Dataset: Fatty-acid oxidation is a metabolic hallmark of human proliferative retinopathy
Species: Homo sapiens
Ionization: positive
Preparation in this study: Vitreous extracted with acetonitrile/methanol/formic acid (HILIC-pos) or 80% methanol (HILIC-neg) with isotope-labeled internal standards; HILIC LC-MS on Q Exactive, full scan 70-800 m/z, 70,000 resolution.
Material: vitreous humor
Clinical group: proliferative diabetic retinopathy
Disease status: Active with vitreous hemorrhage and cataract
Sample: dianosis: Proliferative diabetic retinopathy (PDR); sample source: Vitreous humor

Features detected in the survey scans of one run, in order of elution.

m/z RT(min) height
427.079 8.16 2.8e5
327.015 8.16 1.6e5
496.137 8.17 4.4e5
173.081 8.17 1.3e5
328.086 8.18 3.7e5
396.073 8.18 1.8e5
465.131 8.18 1.7e5
114.091 8.19 7.5e5
297.080 8.19 1.9e5
160.034 8.20 1.6e6
217.107 8.20 6.1e5
176.008 8.20 3.5e5
296.009 8.21 1.4e5
118.065 8.22 7.2e5
77.073 8.22 1.7e5
98.058 8.22 1.3e5
203.139 8.23 4.3e5
143.118 8.24 1.8e5
239.111 8.24 1.6e5
217.129 8.25 5.2e5
166.086 8.26 3.6e5
290.160 8.27 1.3e6
266.152 8.27 1.5e5
302.160 8.27 1.4e5
268.052 8.28 3.4e5
226.951 8.28 4.9e5
242.926 8.28 1.8e5
252.078 8.28 1.7e5
250.178 8.28 1.6e5
225.121 8.28 1.3e5
141.000 8.29 8.7e5
230.096 8.29 7.6e5
90.977 8.29 2.2e5
228.196 8.29 2.1e5
202.119 8.30 8.4e5
186.112 8.31 8.6e5
132.077 8.31 7.5e5
184.986 8.31 7.2e5
166.086 8.31 3.7e5
158.964 8.31 2.0e5
